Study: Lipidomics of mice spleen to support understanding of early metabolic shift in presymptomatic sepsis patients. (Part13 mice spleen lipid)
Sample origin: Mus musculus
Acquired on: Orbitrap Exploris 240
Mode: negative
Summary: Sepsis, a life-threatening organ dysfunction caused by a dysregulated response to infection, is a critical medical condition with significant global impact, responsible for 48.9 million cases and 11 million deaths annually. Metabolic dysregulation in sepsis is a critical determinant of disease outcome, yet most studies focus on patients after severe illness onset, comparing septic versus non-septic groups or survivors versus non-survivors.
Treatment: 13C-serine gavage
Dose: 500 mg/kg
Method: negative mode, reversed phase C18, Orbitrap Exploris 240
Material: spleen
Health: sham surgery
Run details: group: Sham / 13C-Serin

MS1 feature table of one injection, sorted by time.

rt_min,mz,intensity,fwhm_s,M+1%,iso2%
0.54,257.819,6.4e5,3,-,-
0.54,255.822,5.8e5,3,-,-
0.54,209.834,5.1e5,3,-,-
0.54,221.889,1.9e5,3,-,-
0.54,219.892,1.8e5,3,-,-
0.54,259.816,1.8e5,3,-,-
0.55,228.846,9.7e5,3,-,-
0.55,242.898,8.9e5,3,-,-
0.55,206.855,7.4e5,2,-,-
0.55,230.843,7.4e5,3,-,-
0.55,278.829,2.7e5,3,-,-
0.56,265.904,7.1e5,3,-,-
0.56,244.895,6.2e5,3,-,-
0.57,280.952,2.8e5,3,-,-
0.62,282.989,3.4e5,5,-,-
0.63,221.025,3.5e5,14,-,-
0.63,293.882,2.5e5,5,-,-
0.63,301.914,1.8e5,5,-,-
0.64,328.995,1.4e6,5,14,17
0.64,339.955,7.8e5,5,22,10
0.64,291.885,2.8e5,5,-,-
0.64,251.966,2.7e5,5,-,-
0.64,300.999,1.8e5,5,-,-
0.65,299.935,1.4e6,5,-,-
0.65,375.932,1.3e6,5,22,47
0.65,282.010,6.2e5,5,-,-
0.65,384.000,6.2e5,4,22,18
0.65,225.008,6.1e5,5,-,-
0.65,228.960,5.6e5,7,10,61
0.65,283.006,5.2e5,5,-,-
0.65,225.025,5.1e5,5,-,-
0.65,342.992,4.0e5,5,27,-
0.65,387.000,2.7e5,4,-,-
0.65,325.017,2.3e5,4,-,-
0.65,479.030,2.2e5,3,-,-
0.65,277.917,2.0e5,5,-,-
0.65,355.009,1.9e5,5,-,-
0.65,355.047,1.6e5,4,-,-
0.65,253.015,1.6e5,5,-,-
0.65,521.981,1.6e5,3,-,-
0.66,535.996,1.0e6,4,38,27
0.66,309.963,8.0e5,5,16,-
0.66,224.027,7.2e5,5,-,-
0.66,365.903,7.0e5,5,26,77
0.66,289.906,6.4e5,6,12,78
0.66,301.931,5.8e5,5,15,-
0.66,385.961,5.7e5,5,22,-
0.66,459.998,5.5e5,4,36,22
0.66,241.039,3.5e5,4,-,-
0.66,219.060,3.3e5,5,-,-
0.66,242.176,2.3e5,5,-,-
0.66,313.884,2.2e5,4,-,-
0.66,275.919,2.2e5,5,-,-
0.66,255.945,1.7e5,4,-,-
0.67,319.080,3.5e5,5,-,-
0.69,610.015,2.3e5,4,56,-
0.70,321.059,2.4e5,3,-,-
0.70,221.842,2.3e5,6,-,-
0.71,219.845,4.0e5,4,-,-
0.71,304.958,2.7e5,5,-,-
0.71,439.922,2.5e5,2,-,-
0.71,407.940,2.2e5,3,-,-
0.71,441.919,1.9e5,3,-,-
0.71,401.950,1.8e5,3,-,-
0.71,426.952,1.7e5,3,-,-
0.73,433.006,2.3e5,7,-,-
0.73,203.065,1.9e5,3,-,-
0.74,299.043,1.4e6,3,16,-
0.74,323.969,9.3e5,4,-,-
0.74,325.967,5.0e5,3,-,-
0.74,267.002,4.2e5,5,-,-
0.74,269.000,2.4e5,4,-,-
0.74,429.050,2.3e5,5,-,-
0.74,248.900,2.2e5,7,-,-
0.74,210.884,1.6e5,3,-,-
0.74,502.060,1.6e5,3,-,-
0.75,253.145,1.4e6,3,-,-
0.75,339.074,9.3e5,3,-,-
0.75,315.058,8.8e5,3,-,-
0.75,311.169,8.4e5,3,-,-
0.75,410.221,8.1e5,3,-,-
0.75,269.131,7.9e5,3,17,-
0.75,325.184,6.9e5,3,23,16
0.75,488.237,6.6e5,3,-,-
0.75,373.045,6.2e5,4,21,-
0.75,569.209,5.2e5,3,-,-
0.75,661.250,5.1e5,3,-,-
0.75,317.037,4.1e5,3,-,-
0.75,351.034,3.8e5,5,28,41
0.75,339.200,3.7e5,4,-,-
0.75,351.217,2.8e5,4,-,-
0.75,295.091,2.5e5,3,-,-
0.75,384.950,2.5e5,3,-,-
0.75,395.005,2.5e5,4,-,-
0.75,310.870,1.8e5,9,-,-
0.75,277.144,1.8e5,3,-,-
0.75,201.071,1.8e5,8,-,-
0.75,267.096,1.8e5,3,-,-
0.75,353.233,1.6e5,3,-,-
0.75,381.950,1.6e5,4,-,-
